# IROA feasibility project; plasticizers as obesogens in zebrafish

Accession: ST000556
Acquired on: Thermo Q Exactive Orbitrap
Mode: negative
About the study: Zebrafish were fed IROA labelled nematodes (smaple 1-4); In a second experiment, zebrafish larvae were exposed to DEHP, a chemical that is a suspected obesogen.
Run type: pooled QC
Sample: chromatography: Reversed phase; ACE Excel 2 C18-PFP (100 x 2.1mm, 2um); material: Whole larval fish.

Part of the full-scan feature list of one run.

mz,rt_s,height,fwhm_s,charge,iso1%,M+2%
109.029,390,1.2e5,4,-,-,-
219.088,390,8.9e4,2,1,7,-
89.075,390,7.4e4,1,-,-,-
217.119,390,1.1e5,3,1,9,-
174.059,390,2.7e5,2,-,-,-
147.066,391,2.1e5,2,1,6,-
92.025,391,1.3e5,6,-,-,-
211.083,391,8.2e4,2,1,5,-
156.067,391,7.8e4,15,-,-,-
158.082,391,6.7e4,3,-,-,-
190.051,391,3.6e5,3,1,13,-
253.083,391,1.6e5,3,1,11,-
275.065,391,1.4e5,3,-,-,-
246.008,391,4.4e5,3,1,9,4
195.052,391,7.3e4,2,-,-,-
204.124,393,7.4e4,2,-,-,-
196.062,393,6.5e4,2,-,-,-
219.088,393,2.4e5,2,1,11,-
139.015,394,6.8e4,65,-,-,-
233.029,394,6.9e4,2,-,-,-
126.905,394,1.3e5,3,-,-,-
283.069,394,2.4e5,2,1,11,-
169.099,396,1.3e5,3,-,-,-
188.093,396,9.0e4,3,1,9,-
142.087,396,1.5e5,3,1,8,-
98.024,396,1.4e5,98,-,-,-
89.010,396,6.7e4,17,-,-,-
248.990,397,7.7e4,2,-,-,-
225.087,397,6.7e4,2,-,-,-
92.025,398,1.2e5,6,-,-,-
286.090,398,1.0e5,2,1,13,-
92.025,399,1.3e5,6,-,-,-
199.061,399,9.8e4,2,-,-,-
209.056,400,7.1e4,2,-,-,-
149.028,400,6.7e4,3,-,-,-
219.077,401,6.6e4,2,1,16,-
238.969,401,8.8e4,2,-,-,-
158.082,401,1.9e5,3,1,9,-
197.043,402,5.0e5,5,1,6,-
89.075,402,7.3e4,1,-,-,-
131.071,402,3.0e5,5,1,7,-
259.013,402,1.4e5,4,1,13,-
187.014,402,7.4e4,4,-,-,-
92.007,402,7.3e4,12,-,-,-
265.030,402,6.9e4,5,-,-,-
147.066,402,1.9e5,2,1,7,-
186.077,402,7.8e4,5,-,-,-
218.997,402,7.2e4,3,-,-,-
159.066,404,8.9e4,6,-,-,-
144.066,404,2.9e5,3,1,9,-
327.095,404,1.0e5,2,1,13,-
225.087,405,1.4e5,3,1,11,-
143.071,405,2.4e5,2,1,7,-
365.136,405,1.1e5,2,1,19,-
315.084,405,9.1e4,2,1,22,-
296.124,406,7.3e4,2,-,-,-
233.013,406,3.6e5,2,1,9,5
329.088,406,1.0e5,2,1,14,-
212.020,407,1.3e5,2,1,13,-
168.030,407,8.2e4,2,-,-,-
131.071,408,3.5e5,3,1,7,-
243.084,408,8.8e4,2,-,-,-
284.088,409,1.4e5,2,1,11,-
330.095,409,6.9e4,2,1,16,-
187.108,410,1.2e5,2,1,10,-
218.997,410,1.7e5,2,1,8,-
269.028,410,7.2e4,2,-,-,-
287.008,411,2.4e5,2,1,10,-
215.009,411,1.2e5,3,1,11,26
293.024,411,9.6e4,2,1,10,-
218.049,411,1.3e5,2,-,-,-
92.025,411,1.2e5,7,-,-,-
99.019,411,1.2e5,31,-,-,-
96.009,411,7.6e4,43,-,-,-
153.030,411,7.1e4,71,-,-,-
231.135,411,1.1e5,2,-,-,-
239.103,411,8.8e4,2,1,11,-
150.055,412,8.7e4,2,-,-,-
298.000,412,1.5e5,2,1,13,-
129.019,412,8.5e4,2,-,-,-
341.989,412,7.8e4,2,-,-,-
206.046,414,1.3e5,2,1,15,-
216.981,414,2.2e5,2,1,9,-
219.077,414,1.2e5,2,1,13,-
131.071,414,2.3e5,3,1,8,-
195.052,415,3.0e5,2,1,6,3
211.083,415,2.4e5,2,1,9,-
269.064,416,2.6e5,2,1,10,-
92.025,416,1.1e5,3,-,-,-
175.097,416,1.6e5,2,1,13,-
123.020,416,1.1e5,90,-,-,-
274.003,416,4.1e5,2,1,10,5
176.039,416,1.4e5,3,1,15,8
79.956,416,8.9e4,1,-,-,-
92.007,416,7.9e4,17,-,-,-
284.969,417,1.9e5,4,1,9,-
230.950,417,8.3e4,4,-,-,-
240.979,417,4.2e5,3,1,8,5
302.949,417,1.8e5,3,-,-,-
368.972,417,4.0e5,3,1,14,7
